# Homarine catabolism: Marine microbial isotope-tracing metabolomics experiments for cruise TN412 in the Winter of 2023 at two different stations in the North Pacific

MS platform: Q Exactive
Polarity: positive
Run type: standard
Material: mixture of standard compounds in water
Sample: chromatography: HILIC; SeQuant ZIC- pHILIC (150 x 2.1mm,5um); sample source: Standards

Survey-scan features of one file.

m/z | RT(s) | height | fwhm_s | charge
95.019 | 474 | 4.4e4 | 23 | -
135.102 | 474 | 4.1e4 | 8 | -
139.018 | 475 | 2.1e5 | 43 | -
100.076 | 475 | 1.9e5 | 190 | -
90.917 | 475 | 9.6e4 | 11 | -
160.994 | 475 | 8.3e4 | 11 | -
95.050 | 475 | 7.1e4 | 70 | -
165.114 | 475 | 6.8e4 | 23 | -
168.985 | 475 | 5.8e4 | 24 | -
100.051 | 475 | 4.9e4 | 26 | -
178.828 | 475 | 4.7e4 | 9 | -
357.002 | 476 | 9.3e4 | 8 | -
128.107 | 476 | 8.1e4 | 93 | -
103.087 | 477 | 3.0e5 | 4 | -
163.981 | 477 | 2.0e5 | 15 | -
237.058 | 477 | 1.2e5 | 12 | -
204.994 | 477 | 8.2e4 | 26 | -
227.168 | 477 | 5.0e4 | 12 | -
106.948 | 478 | 5.9e4 | 12 | -
84.064 | 478 | 5.6e4 | 13 | -
123.939 | 478 | 3.6e4 | 14 | -
106.087 | 479 | 1.1e5 | 57 | -
215.088 | 479 | 5.7e4 | 17 | -
145.105 | 479 | 5.0e4 | 12 | -
191.111 | 480 | 7.8e4 | 48 | -
318.155 | 481 | 6.3e4 | 6 | -
204.339 | 481 | 3.9e4 | 7 | -
204.883 | 482 | 8.4e4 | 15 | -
110.097 | 482 | 5.9e4 | 24 | -
290.269 | 482 | 5.8e4 | 34 | -
177.055 | 482 | 4.6e4 | 6 | -
319.112 | 482 | 4.2e4 | 6 | -
203.368 | 483 | 7.5e4 | 15 | -
145.050 | 484 | 1.4e5 | 13 | -
62.983 | 484 | 8.0e4 | 34 | -
193.134 | 484 | 5.5e4 | 53 | -
199.169 | 484 | 5.4e4 | 6 | -
69.071 | 484 | 9.2e4 | 15 | -
261.121 | 484 | 6.2e4 | 23 | -
161.096 | 484 | 6.0e4 | 59 | -
60.082 | 484 | 5.6e4 | 9 | -
72.045 | 484 | 3.7e4 | 8 | -
236.125 | 485 | 1.2e5 | 13 | -
94.546 | 485 | 9.3e4 | 21 | -
82.066 | 485 | 4.7e4 | 20 | -
203.971 | 485 | 4.6e4 | 4 | -
244.106 | 486 | 1.2e5 | 15 | -
445.165 | 486 | 9.9e4 | 12 | -
352.197 | 486 | 7.5e4 | 43 | -
112.051 | 486 | 6.5e4 | 10 | -
257.153 | 486 | 5.7e4 | 29 | -
103.132 | 486 | 5.0e4 | 25 | -
382.083 | 487 | 2.9e5 | 14 | -
315.159 | 487 | 8.3e4 | 25 | -
207.131 | 487 | 7.4e4 | 16 | -
339.265 | 487 | 6.1e4 | 14 | -
297.130 | 487 | 4.4e4 | 9 | -
112.062 | 487 | 3.4e4 | 7 | -
250.051 | 488 | 2.1e5 | 26 | -
128.954 | 488 | 1.2e5 | 27 | -
235.081 | 488 | 1.2e5 | 39 | -
235.091 | 488 | 5.5e4 | 9 | -
248.170 | 488 | 4.6e4 | 26 | -
77.039 | 488 | 4.1e4 | 4 | -
141.114 | 488 | 4.0e4 | 25 | -
93.022 | 489 | 1.2e5 | 217 | -
91.051 | 489 | 3.0e4 | 7 | -
236.073 | 490 | 9.0e4 | 51 | -
178.123 | 490 | 6.1e4 | 33 | -
120.972 | 490 | 4.1e4 | 17 | -
274.057 | 491 | 4.8e4 | 8 | -
186.944 | 491 | 4.1e4 | 8 | -
353.936 | 491 | 4.1e4 | 23 | -
252.013 | 491 | 4.0e4 | 8 | -
354.099 | 491 | 3.8e4 | 6 | -
85.077 | 492 | 1.4e5 | 4 | -
61.011 | 492 | 9.1e4 | 11 | -
106.050 | 492 | 5.7e4 | 10 | -
383.399 | 492 | 4.1e4 | 19 | -
257.267 | 492 | 3.1e4 | 13 | -
115.095 | 492 | 3.0e4 | 39 | -
172.116 | 493 | 2.3e5 | 190 | -
87.027 | 493 | 1.3e5 | 10 | -
151.057 | 493 | 9.3e4 | 5 | -
213.054 | 493 | 9.3e4 | 14 | -
212.020 | 493 | 5.6e4 | 8 | -
181.053 | 493 | 5.2e4 | 14 | -
210.058 | 493 | 4.7e4 | 41 | -
95.019 | 493 | 4.4e4 | 15 | -
84.064 | 493 | 3.9e4 | 30 | -
168.069 | 493 | 3.6e4 | 49 | -
445.097 | 493 | 3.4e4 | 6 | -
400.039 | 493 | 2.6e5 | 11 | -
111.040 | 493 | 4.7e4 | 12 | -
103.051 | 493 | 3.9e4 | 8 | -
216.095 | 493 | 3.8e4 | 22 | -
254.081 | 493 | 3.6e4 | 8 | -
298.097 | 493 | 3.2e4 | 18 | -
151.058 | 494 | 6.3e4 | 6 | -
313.144 | 494 | 4.2e4 | 20 | -
